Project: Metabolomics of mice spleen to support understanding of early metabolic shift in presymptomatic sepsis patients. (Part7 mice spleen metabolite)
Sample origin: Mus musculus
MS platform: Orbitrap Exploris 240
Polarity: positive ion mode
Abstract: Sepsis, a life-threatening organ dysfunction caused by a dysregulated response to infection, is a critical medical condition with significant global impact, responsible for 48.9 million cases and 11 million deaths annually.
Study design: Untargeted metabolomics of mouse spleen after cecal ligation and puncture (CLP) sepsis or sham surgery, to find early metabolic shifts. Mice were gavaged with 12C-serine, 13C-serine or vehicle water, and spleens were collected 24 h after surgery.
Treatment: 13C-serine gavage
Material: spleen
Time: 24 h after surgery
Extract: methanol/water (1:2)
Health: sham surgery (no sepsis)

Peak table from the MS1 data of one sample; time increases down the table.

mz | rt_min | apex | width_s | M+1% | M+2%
598.534 | 4.68 | 1.4e5 | 2 | - | -
299.658 | 4.70 | 1.3e6 | 3 | 31 | -
335.177 | 4.70 | 9.7e5 | 2 | - | -
512.274 | 4.70 | 5.5e5 | 3 | 80 | -
265.085 | 4.70 | 3.1e5 | 3 | - | -
406.220 | 4.70 | 2.3e5 | 3 | - | -
222.656 | 4.70 | 2.3e5 | 4 | - | -
303.166 | 4.70 | 2.2e5 | 3 | - | -
96.044 | 4.70 | 1.6e5 | 29 | - | -
203.613 | 4.70 | 1.5e5 | 3 | - | -
185.165 | 4.71 | 1.7e5 | 3 | - | -
260.197 | 4.72 | 1.7e6 | 3 | 15 | -
795.447 | 4.72 | 5.9e5 | 2 | 83 | -
642.241 | 4.72 | 3.3e5 | 6 | - | -
124.052 | 4.72 | 3.2e5 | 3 | - | -
706.466 | 4.72 | 2.8e5 | 3 | - | -
398.227 | 4.72 | 2.5e5 | 3 | - | -
90.055 | 4.72 | 2.1e5 | 4 | - | -
548.607 | 4.72 | 2.1e5 | 3 | - | -
642.423 | 4.72 | 1.5e5 | 3 | - | -
252.123 | 4.72 | 1.5e5 | 10 | - | -
215.139 | 4.73 | 1.5e6 | 3 | 10 | -
695.623 | 4.73 | 4.1e5 | 3 | - | -
726.098 | 4.73 | 3.8e5 | 3 | - | -
706.365 | 4.73 | 3.4e5 | 3 | - | -
695.824 | 4.73 | 3.3e5 | 3 | - | -
653.975 | 4.73 | 3.2e5 | 4 | - | -
706.163 | 4.73 | 3.1e5 | 3 | - | -
579.854 | 4.73 | 2.7e5 | 3 | 64 | -
869.527 | 4.73 | 2.3e5 | 3 | - | -
869.278 | 4.73 | 2.2e5 | 3 | - | -
719.270 | 4.73 | 2.2e5 | 3 | - | -
245.113 | 4.73 | 2.1e5 | 3 | - | -
642.151 | 4.73 | 2.1e5 | 4 | - | -
784.737 | 4.73 | 2.1e5 | 3 | - | -
396.222 | 4.73 | 1.9e5 | 3 | - | -
715.245 | 4.73 | 1.8e5 | 3 | - | -
588.722 | 4.73 | 1.8e5 | 4 | - | -
695.423 | 4.73 | 1.7e5 | 3 | - | -
579.687 | 4.73 | 1.5e5 | 3 | 149 | -
645.978 | 4.73 | 1.3e5 | 3 | - | -
394.106 | 4.73 | 1.3e5 | 2 | - | -
251.106 | 4.74 | 5.2e5 | 3 | - | -
86.096 | 4.74 | 5.0e5 | 3 | - | -
645.643 | 4.74 | 4.7e5 | 3 | - | -
645.533 | 4.74 | 4.6e5 | 3 | - | -
653.884 | 4.74 | 3.9e5 | 4 | - | -
669.438 | 4.74 | 3.4e5 | 3 | - | -
653.792 | 4.74 | 3.2e5 | 3 | - | -
652.582 | 4.74 | 3.2e5 | 3 | - | -
652.784 | 4.74 | 3.2e5 | 3 | - | -
645.420 | 4.74 | 3.1e5 | 2 | 85 | -
719.071 | 4.74 | 3.1e5 | 3 | - | -
653.701 | 4.74 | 2.9e5 | 3 | - | -
669.620 | 4.74 | 2.8e5 | 3 | - | -
311.623 | 4.74 | 2.6e5 | 3 | - | -
669.528 | 4.74 | 2.6e5 | 3 | - | -
719.172 | 4.74 | 2.4e5 | 5 | - | -
706.566 | 4.74 | 2.3e5 | 3 | - | -
736.479 | 4.74 | 2.3e5 | 3 | - | -
706.265 | 4.74 | 2.1e5 | 6 | - | -
736.380 | 4.74 | 2.1e5 | 4 | - | -
725.971 | 4.74 | 1.9e5 | 4 | 137 | -
599.477 | 4.74 | 1.9e5 | 3 | - | -
642.333 | 4.74 | 1.8e5 | 3 | - | -
729.365 | 4.74 | 1.7e5 | 3 | - | -
613.818 | 4.74 | 1.7e5 | 4 | - | -
829.968 | 4.74 | 1.6e5 | 2 | - | -
718.970 | 4.74 | 1.6e5 | 3 | 112 | -
643.824 | 4.74 | 1.5e5 | 3 | - | -
654.158 | 4.74 | 1.5e5 | 2 | - | -
654.249 | 4.74 | 1.4e5 | 5 | - | -
250.144 | 4.74 | 1.4e5 | 9 | - | -
818.087 | 4.74 | 1.4e5 | 4 | - | -
643.723 | 4.74 | 1.4e5 | 5 | - | -
218.139 | 4.75 | 1.7e6 | 3 | 12 | -
726.222 | 4.75 | 3.4e5 | 4 | - | -
736.179 | 4.75 | 2.1e5 | 3 | - | -
669.346 | 4.75 | 2.0e5 | 5 | - | -
645.866 | 4.75 | 2.0e5 | 5 | - | -
343.209 | 4.75 | 1.7e5 | 3 | - | -
659.872 | 4.75 | 1.7e5 | 3 | - | -
654.065 | 4.75 | 1.7e5 | 3 | - | -
736.579 | 4.75 | 1.5e5 | 3 | - | -
736.281 | 4.75 | 1.5e5 | 4 | - | -
676.440 | 4.75 | 1.4e5 | 3 | - | -
303.179 | 4.76 | 6.4e5 | 3 | 31 | -
303.145 | 4.76 | 4.1e5 | 3 | 26 | -
219.712 | 4.77 | 5.0e5 | 2 | - | -
487.251 | 4.77 | 3.9e5 | 3 | - | -
253.067 | 4.77 | 2.4e5 | 3 | - | -
162.076 | 4.77 | 1.7e5 | 3 | - | -
292.169 | 4.77 | 1.7e5 | 3 | - | -
286.187 | 4.78 | 2.4e5 | 3 | - | -
127.050 | 4.80 | 1.9e5 | 3 | - | -
323.064 | 4.80 | 1.9e5 | 2 | - | -
225.087 | 4.80 | 1.6e5 | 3 | - | -
242.114 | 4.81 | 1.3e6 | 2 | - | -
398.203 | 4.81 | 9.1e5 | 3 | 16 | -
544.315 | 4.81 | 5.3e5 | 3 | 53 | -
